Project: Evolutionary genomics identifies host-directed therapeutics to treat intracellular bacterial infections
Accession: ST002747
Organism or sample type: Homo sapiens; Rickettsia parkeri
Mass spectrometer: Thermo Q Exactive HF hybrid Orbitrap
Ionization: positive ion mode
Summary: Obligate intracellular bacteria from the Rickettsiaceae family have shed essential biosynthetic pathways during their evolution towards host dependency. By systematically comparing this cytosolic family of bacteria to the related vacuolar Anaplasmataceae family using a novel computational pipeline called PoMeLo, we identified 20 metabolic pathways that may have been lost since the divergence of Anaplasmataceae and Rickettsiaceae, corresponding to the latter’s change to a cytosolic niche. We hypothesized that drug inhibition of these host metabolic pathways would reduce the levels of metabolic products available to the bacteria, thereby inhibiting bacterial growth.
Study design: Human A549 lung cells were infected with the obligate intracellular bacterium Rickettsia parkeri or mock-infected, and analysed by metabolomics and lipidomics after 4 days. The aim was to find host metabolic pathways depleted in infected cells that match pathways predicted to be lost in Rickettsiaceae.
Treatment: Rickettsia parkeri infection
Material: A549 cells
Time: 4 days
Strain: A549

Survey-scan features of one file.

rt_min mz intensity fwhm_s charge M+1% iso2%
2.43 555.3730 1.3e6 3 1 36 -
2.43 425.2873 1.2e6 3 1 27 -
2.44 420.3321 3.9e6 3 1 25 3
2.44 428.3735 1.0e6 4 1 25 -
2.45 650.4395 4.0e6 5 1 38 12
2.45 550.3872 3.7e6 4 1 31 6
2.45 369.3840 1.1e6 3 1 24 -
2.49 314.3417 2.6e6 3 1 19 2
2.49 354.3366 1.2e6 7 1 23 -
2.58 676.4552 8.7e5 12 - - -
2.60 270.3155 8.9e5 3 1 16 -
2.61 530.3585 1.1e6 4 1 26 5
2.61 430.2753 3.5e6 3 1 25 -
2.62 470.2151 1.3e6 3 1 28 49
2.63 654.3324 5.3e6 3 1 37 8
2.63 682.3638 3.9e6 3 1 40 10
2.63 724.4105 2.5e6 3 1 43 10
2.63 738.4262 2.2e6 3 1 46 15
2.63 637.3056 1.7e6 3 1 35 7
2.67 430.3893 1.2e6 3 1 26 4
2.68 412.3898 2.3e6 7 1 24 4
2.68 532.3740 1.0e6 4 1 27 6
2.70 488.3112 3.1e6 4 1 30 4
2.70 510.2935 1.8e6 4 1 27 6
2.73 354.3365 4.1e6 7 1 24 4
2.73 376.3185 3.3e6 6 1 24 3
2.73 399.3944 3.1e6 6 1 24 -
2.73 336.3259 2.4e6 6 1 25 3
2.73 441.4415 1.5e6 6 1 30 6
2.73 455.4572 1.2e6 6 1 34 5
2.73 398.3741 8.7e5 6 1 28 18
2.78 468.3455 9.9e5 4 1 26 -
2.79 628.4997 7.7e5 3 1 33 9
2.80 328.3209 1.2e6 3 1 21 -
2.81 584.4733 1.1e6 3 1 34 7
2.82 342.3366 8.5e6 3 1 23 3
2.83 540.4472 1.4e6 3 1 32 7
2.85 496.4210 1.8e6 3 1 30 5
2.86 531.3731 1.0e6 3 1 39 5
2.87 452.3948 1.6e6 3 1 28 4
2.89 408.3685 9.7e5 3 1 24 5
2.96 557.3886 9.6e5 3 1 36 -
2.97 430.3642 7.7e6 3 1 32 -
2.97 459.4157 7.5e6 3 1 28 5
2.97 226.1802 5.9e6 3 1 13 -
2.97 424.2824 3.9e6 3 1 22 7
2.97 250.1777 3.6e6 3 1 12 -
2.97 445.4002 3.2e6 3 1 32 4
2.97 271.2267 2.9e6 3 1 18 -
2.97 793.6278 2.7e6 2 1 41 10
2.97 771.6459 2.7e6 2 1 42 9
2.97 244.1908 2.5e6 3 1 16 -
2.97 266.1726 1.5e6 3 1 15 -
2.97 270.2427 1.2e6 3 1 21 -
2.97 362.3029 1.1e6 3 1 25 -
2.97 368.3159 1.1e6 3 1 31 -
2.97 417.3686 8.3e6 3 1 26 4
2.97 227.2118 2.7e6 3 1 14 -
2.97 406.2929 9.2e5 3 1 32 -
2.99 413.3239 8.7e6 3 1 24 3
2.99 408.3685 1.1e6 3 1 25 -
2.99 391.3419 1.0e6 3 1 31 -
3.05 518.3691 7.6e6 3 1 29 6
3.05 546.4006 5.2e6 3 1 31 7
3.05 523.3244 4.8e6 2 1 30 5
3.05 559.3955 4.5e6 3 1 30 7
3.05 588.4472 3.3e6 3 1 36 6
3.05 602.4629 2.3e6 3 1 37 7
3.05 532.3846 1.1e6 2 1 32 7
3.05 545.3799 1.1e6 2 - - -
3.09 244.1907 1.0e7 2 1 13 -
3.09 417.3688 7.3e6 3 1 25 4
3.09 459.4157 5.9e6 3 1 28 5
3.09 430.3642 5.7e6 3 1 30 -
3.09 250.1777 3.3e6 3 1 15 -
3.09 771.6458 3.0e6 2 1 50 15
3.09 793.6277 2.8e6 2 1 51 12
3.09 424.2823 2.6e6 3 1 27 6
3.09 287.2216 1.8e6 2 1 19 -
3.09 266.1725 1.7e6 2 1 15 -
3.09 464.3867 1.6e6 3 1 29 -
3.09 227.2118 1.2e6 2 1 14 -
3.09 270.2426 8.0e5 2 1 27 -
3.10 226.1802 4.1e6 2 1 14 -
3.10 445.4001 3.0e6 3 1 29 5
3.10 271.2267 2.8e6 2 1 18 -
3.10 439.3395 2.3e6 3 1 24 -
3.10 362.3028 1.5e6 2 1 24 -
3.10 642.5151 8.6e5 3 1 45 -
3.12 598.4889 1.1e6 2 1 41 -
3.14 554.4627 1.3e6 3 1 35 7
3.15 552.4027 2.6e6 3 1 30 6
3.15 578.4184 2.3e6 5 - - -
3.15 510.4367 1.5e6 2 1 32 6
3.16 678.4708 1.8e6 3 1 41 14
3.16 511.2830 1.1e6 4 - - -
3.16 490.4022 8.2e5 3 1 33 -
3.17 601.4399 7.8e5 2 2 72 -
3.17 369.3516 6.3e6 2 1 28 4
3.17 579.4235 1.5e6 4 2 36 -
3.17 466.4104 1.5e6 2 1 26 -
3.17 655.5446 9.5e5 4 1 46 16
3.18 557.4135 8.4e5 2 2 63 -
3.19 552.3097 1.8e6 4 - - -
3.19 422.3841 8.6e5 3 1 28 -
3.20 604.4342 1.3e6 3 1 37 8
3.21 340.3939 1.6e6 3 1 26 -
3.23 284.2949 1.1e6 3 1 22 -
3.25 236.1679 9.5e5 3 1 8 -
3.25 606.4136 1.0e6 2 1 35 -
3.26 365.3027 7.7e5 3 - - -
3.28 536.3724 1.0e6 5 1 28 -
3.30 604.4340 1.0e6 3 - - -
3.31 536.4078 5.6e6 3 1 31 -
3.33 558.3893 1.1e6 3 1 33 -
3.33 590.4336 1.7e6 2 1 39 9
3.34 720.5541 5.8e6 2 1 44 10
3.34 742.5360 2.6e6 2 1 46 10
3.34 576.4180 2.4e6 2 1 41 9
3.34 489.3132 1.6e6 2 1 29 -
3.34 560.4057 1.0e6 2 1 37 31
3.34 534.3714 9.9e5 2 1 32 -
3.34 718.5381 9.0e5 3 1 47 -
3.34 236.1678 8.2e5 4 - - -
3.35 538.4237 3.9e6 3 1 31 5
3.35 770.5697 9.0e5 2 1 49 -
3.36 748.5492 3.5e6 3 1 43 12
3.38 356.3523 3.0e6 3 1 26 -
3.38 628.1953 7.8e5 3 1 60 42
3.39 516.3430 2.7e6 3 1 28 5
3.39 538.3249 1.4e6 3 1 31 9
3.39 501.4628 8.1e5 3 1 30 -
3.40 459.4158 1.2e6 3 1 30 -
3.40 436.3409 1.1e6 3 1 32 7
3.40 472.4114 1.1e6 3 1 30 -
3.41 367.3362 2.0e6 3 1 31 4
3.46 401.3415 8.9e5 2 1 30 -
3.47 782.5697 9.1e5 5 1 53 -
3.47 681.4950 8.6e5 2 2 72 -
3.48 659.4817 1.1e6 2 2 72 -
3.50 637.4683 1.5e6 3 2 76 -
3.50 459.4155 1.3e6 2 1 29 -
3.50 256.2269 8.3e5 2 - - -
3.50 501.4624 8.0e5 2 1 32 -
3.50 732.5540 2.2e6 7 1 46 -
3.51 734.5691 9.1e6 3 1 40 11
3.51 422.3264 5.9e6 3 1 25 5
3.51 615.4552 2.2e6 3 2 69 -
3.51 784.5847 2.0e6 3 1 49 17
3.51 449.3374 1.9e6 3 1 20 -
3.51 756.5515 9.1e5 3 1 42 -
3.52 429.2402 8.3e6 2 1 24 7
3.52 454.2927 3.9e6 2 1 24 -
3.52 450.3576 3.8e6 3 1 32 -
3.52 441.3549 2.7e6 3 1 20 -
3.52 798.5888 1.2e6 2 1 70 -
3.53 464.3736 8.8e6 3 1 36 5
3.53 279.1590 3.0e6 2 1 15 -
3.53 593.4423 2.5e6 3 2 65 -
3.53 758.5690 9.9e5 5 - - -
3.53 261.1485 8.5e5 2 - - -
3.53 435.3218 1.7e6 3 - - -
3.54 571.4293 2.4e6 2 2 62 -
3.55 746.5329 8.9e5 6 1 46 -
3.56 549.4163 1.7e6 2 2 62 -
3.56 740.5224 9.6e5 3 1 49 12
3.56 371.3156 8.6e5 3 1 28 -
3.58 527.4032 1.3e6 3 2 62 -
3.59 505.3899 1.0e6 3 2 58 -
3.62 632.4654 1.8e6 3 1 40 9
3.63 580.4340 1.4e6 3 1 35 -
3.63 368.4252 7.5e6 3 1 28 3
3.66 606.4498 6.1e6 4 1 36 8
3.66 748.5489 3.3e6 6 1 46 -
3.66 748.5856 2.1e6 4 1 47 12
3.67 760.5850 2.0e6 6 1 46 -
3.69 784.5131 1.0e6 3 1 49 -
3.70 538.3871 1.5e6 3 1 28 7
3.72 647.5124 5.7e6 3 1 40 9
3.72 683.3136 1.7e6 3 1 34 -
3.73 632.4650 6.8e6 3 1 40 8
3.73 385.2736 5.5e6 3 1 25 4
3.73 889.4990 5.1e6 3 1 60 18
3.73 564.4026 2.8e6 4 1 31 6
3.73 867.5174 2.6e6 3 1 54 16
3.73 784.5847 1.6e6 3 1 49 -
3.73 911.4811 1.4e6 4 1 54 17
3.73 772.5487 1.1e6 7 1 48 -
3.73 912.5747 1.0e6 2 1 56 29
3.73 954.6223 8.9e5 2 1 69 19
3.74 968.6378 9.4e5 3 1 74 27
3.75 722.5333 1.9e6 3 1 46 10
3.77 810.5282 8.0e6 6 1 49 15
3.77 793.5018 1.2e6 6 1 43 15
3.77 734.5693 2.7e6 4 1 51 -
3.77 815.4835 2.2e6 6 1 47 13
3.77 786.6005 1.9e6 3 1 52 12
3.77 702.2139 9.4e5 3 1 61 44
3.77 837.4657 8.7e5 5 1 52 -
3.78 736.5847 3.3e6 3 1 48 10
3.79 360.3235 4.6e6 2 1 24 -
3.79 536.4440 2.1e6 3 1 31 7
3.79 697.6580 9.4e5 2 1 53 -
3.80 236.1677 9.0e5 4 1 13 -
3.80 905.5749 7.8e5 3 1 48 16
3.80 419.3155 1.5e6 4 1 27 -
3.80 758.5688 1.5e6 3 1 43 -
3.80 311.2578 1.2e6 7 1 23 -
3.81 760.5852 6.6e6 4 1 48 -
3.81 564.4390 1.9e6 3 1 39 -
3.81 695.5101 1.6e6 3 1 38 11
3.82 782.5678 1.0e6 4 1 63 -
3.82 762.5643 9.1e5 3 1 53 13
3.82 650.4758 4.7e6 3 1 35 9
3.84 749.5525 1.8e6 7 1 74 -
3.85 762.6005 9.6e6 4 1 46 12
3.85 886.5593 1.3e6 3 1 52 18
3.85 722.5339 8.5e5 3 1 47 -
3.86 776.5798 6.2e6 5 1 46 15
3.86 736.5134 1.4e6 6 1 45 13
3.87 566.4547 8.0e6 3 1 35 6
3.88 836.5439 9.2e6 4 1 50 16
3.88 841.4992 2.2e6 4 1 52 21
3.88 860.5439 2.2e6 3 1 51 -
3.88 862.5575 1.1e6 3 1 62 -
3.88 863.4818 7.9e5 4 1 52 -
3.89 436.4150 1.5e6 3 1 30 -
3.89 337.2735 1.1e6 6 1 25 -
3.89 819.5176 1.1e6 4 1 52 16
3.89 592.4705 1.0e6 3 1 40 -
3.90 748.5491 3.9e6 7 - - -
3.91 806.5544 1.8e6 4 1 53 11
3.91 620.4654 7.8e5 4 1 49 -
3.91 384.3836 3.3e6 3 1 25 3
3.92 522.3922 2.2e6 4 1 30 -
3.93 763.5332 8.9e5 8 - - -
3.96 824.5304 2.1e6 5 1 56 15
3.96 547.4720 1.1e6 5 1 36 -
3.97 750.5642 2.4e6 4 1 44 12
3.97 698.4738 1.0e6 7 - - -
3.97 700.4914 9.1e5 18 1 43 -
3.98 661.5282 7.5e6 3 1 40 10
3.99 886.5595 8.5e6 3 1 57 16
3.99 762.5298 2.0e6 8 - - -
3.99 891.5147 1.5e6 3 1 57 18
3.99 385.2735 1.3e6 4 1 27 -
3.99 387.2895 8.0e5 3 1 33 -
3.99 803.5985 1.2e6 6 - - -
3.99 869.5326 8.0e5 3 1 48 15
4.00 786.6003 1.9e6 4 1 52 -
4.00 784.5486 1.3e6 3 1 47 -
4.00 699.5442 9.7e5 6 1 44 7
4.01 804.6089 1.1e6 5 1 42 11
4.02 862.5593 3.7e6 4 1 55 17
4.02 874.5443 1.1e6 4 1 50 16
4.02 774.2809 1.0e6 4 1 30 -
4.02 934.6407 9.6e5 3 1 66 22
4.02 536.5042 8.4e5 6 1 40 -
4.03 436.4149 2.4e6 3 1 29 -
4.03 494.4680 1.2e6 3 1 33 -
4.03 792.5748 9.8e5 6 1 56 16
4.03 523.5197 8.4e5 4 1 33 -
4.03 706.4655 8.3e5 7 1 40 -
4.04 788.6158 3.2e6 4 1 53 13
4.04 750.5643 2.3e6 3 1 43 13
4.05 798.5625 4.2e6 4 1 50 -
4.05 726.5071 2.0e6 22 - - -
4.05 772.5498 1.2e6 4 1 49 -
4.06 724.4891 2.9e6 8 1 43 -
4.07 719.5702 1.6e6 5 1 46 -
4.07 698.4739 1.1e6 3 1 39 -
4.07 774.5647 4.3e6 6 1 50 -
4.07 788.5451 2.0e6 12 1 52 -
4.08 687.5438 2.4e6 4 1 44 12
4.08 664.4913 1.0e6 4 1 38 -
4.08 781.5432 8.9e5 4 - - -
4.09 691.5392 1.0e6 4 1 41 -
4.10 874.5490 8.2e5 4 1 57 -
4.11 812.5436 7.6e6 4 1 52 -
4.11 795.5166 1.1e6 4 1 44 13
4.11 736.5118 9.6e5 3 1 45 -
4.11 713.3617 9.2e5 4 1 33 -
4.12 817.4988 1.5e6 3 1 49 14
4.12 313.2734 1.0e6 6 1 22 -
4.13 752.5223 6.0e6 7 1 48 -
4.13 888.5747 1.2e6 4 1 59 22
4.13 704.5131 6.0e6 15 - - -
4.13 711.3447 2.4e6 5 1 36 -
4.13 739.3764 1.2e6 4 1 35 -
4.14 760.5552 1.4e6 8 1 50 -
4.15 538.4831 2.1e6 4 1 30 8
4.15 512.4674 1.2e6 3 1 33 -
4.15 714.5064 8.1e5 15 1 57 -
4.16 1356.8000 4.5e6 4 1 68 37
4.16 1373.8263 3.1e6 4 1 73 33
4.16 1378.7817 3.0e6 3 1 64 30
4.16 392.2279 1.6e6 89 - - -
4.16 436.2543 8.0e5 89 - - -
4.16 580.4702 2.7e6 3 1 38 9
4.16 732.4813 1.4e6 11 - - -
4.16 812.6142 9.3e5 8 - - -
4.17 784.5848 1.2e6 4 - - -
4.18 800.5794 2.9e6 9 1 48 -
4.18 738.5294 2.4e6 4 1 46 -
4.18 721.5015 1.2e6 4 1 57 16
4.19 780.5403 8.6e6 4 1 40 7
4.19 717.5543 7.5e6 3 1 45 13
4.19 385.2734 6.9e6 4 1 29 -
4.19 922.6530 2.2e6 4 1 72 31
4.19 762.6002 2.2e6 5 1 43 -
4.19 803.5201 1.4e6 4 1 64 -
4.19 942.6074 8.8e5 3 - - -
4.19 821.5325 8.6e6 4 1 50 14
4.19 339.2891 7.7e6 5 1 27 -
4.19 843.5142 4.3e6 5 1 56 24
4.19 866.5904 2.9e6 4 1 62 19
4.19 1549.0467 2.9e6 3 1 84 39
4.19 908.6377 2.5e6 4 1 52 15
4.19 734.5684 1.8e6 5 1 52 -
4.19 775.5679 1.4e6 6 - - -
4.19 814.6304 1.3e6 4 1 68 -
4.19 700.4918 1.2e6 4 1 56 -
4.19 786.6023 1.2e6 3 1 44 -
4.20 879.5860 9.3e5 3 1 69 -
4.21 764.6151 2.1e6 4 1 63 12
4.21 1175.7021 1.6e6 3 1 67 22
4.21 1523.0309 1.5e6 4 1 70 43
4.21 740.5214 1.3e6 14 - - -
4.21 569.5140 9.5e5 3 1 42 -
4.22 1170.7476 1.4e6 4 1 83 35
4.22 705.5161 1.4e6 10 - - -
4.22 660.4963 1.4e6 7 1 47 -
4.22 732.5560 1.1e6 6 1 50 -
4.22 828.5515 8.0e5 3 - - -
4.22 788.6163 4.6e6 7 1 44 -
4.22 712.5270 2.9e6 4 1 53 -
4.22 1518.0485 1.0e6 3 1 82 -
4.23 1496.0674 1.7e6 4 1 87 49
4.24 778.5949 4.6e6 4 1 45 16
4.24 828.6116 1.6e6 5 1 57 -
4.24 772.5503 9.2e5 7 1 64 -
4.24 746.5339 8.6e5 8 - - -
4.24 713.4991 7.7e5 4 - - -
4.24 348.2016 1.7e6 102 - - -
4.24 676.6014 1.1e6 2 - - -
4.25 1350.0799 7.9e6 2 1 92 34
4.25 1403.0598 5.0e6 3 1 80 45
4.25 301.7922 3.6e6 4 - - -
4.25 1377.0432 1.9e6 3 1 82 55
4.25 808.5855 1.4e6 3 1 47 -
4.26 662.5119 6.4e6 4 1 35 9
4.26 311.2578 3.0e6 8 1 22 -
4.26 750.5053 2.6e6 13 1 39 -
4.26 1422.0517 1.7e6 3 1 68 -
4.26 786.5709 1.7e6 11 1 62 -
4.26 748.5186 1.5e6 7 - - -
4.26 733.5965 1.4e6 4 1 55 -
4.26 1444.0327 1.1e6 4 1 104 77
4.26 1453.0711 9.7e5 4 1 99 -
4.26 832.5717 8.7e5 6 - - -
4.26 676.2212 7.9e5 3 - - -
4.27 566.4183 6.2e6 4 1 33 -
4.27 800.5197 8.8e5 6 - - -
4.27 592.4341 2.2e6 3 1 34 -
4.27 708.5542 8.8e5 4 1 63 -
4.27 838.6320 7.9e5 6 1 85 -
4.27 836.5904 7.7e5 2 - - -
4.28 864.5747 7.2e6 6 1 55 24
4.28 790.6313 3.1e6 5 1 53 -
4.28 828.5543 1.6e6 4 - - -
4.28 365.3051 1.2e6 7 - - -
4.28 785.5877 9.5e5 4 - - -
4.29 769.4991 1.3e6 4 1 34 -
4.29 847.5484 1.0e6 4 - - -
4.30 784.5851 1.9e6 5 - - -
4.30 760.5863 1.2e6 11 1 66 -
4.30 726.5434 9.7e5 6 1 46 -
4.31 850.5439 5.7e6 3 1 49 13
4.31 826.5939 2.6e6 3 - - -
4.31 718.5297 2.1e6 11 1 21 -
4.31 573.4878 2.0e6 4 1 39 -
4.31 758.4969 1.6e6 12 - - -
4.31 833.5174 1.4e6 3 1 55 -
4.32 764.5439 1.1e7 8 1 48 15
4.32 747.5166 4.6e6 7 - - -
4.32 900.5594 3.5e6 3 1 68 -
4.32 888.5735 1.7e6 4 1 64 -
4.32 686.4750 1.6e6 7 - - -
4.32 810.6008 1.2e6 8 - - -
4.33 736.5584 5.0e6 4 - - -
4.33 678.1995 1.7e6 4 - - -
4.33 677.4912 1.4e6 3 - - -
4.33 758.5701 1.4e6 4 1 55 -
4.33 765.6120 1.3e6 4 - - -
4.33 1454.0809 1.3e6 3 - - -
4.33 690.5060 6.9e6 4 - - -
4.33 1406.0201 6.8e6 3 1 81 -
4.33 736.4911 3.7e6 4 1 51 29
4.33 1456.0331 2.0e6 4 1 106 -
4.33 722.5431 1.8e6 4 - - -
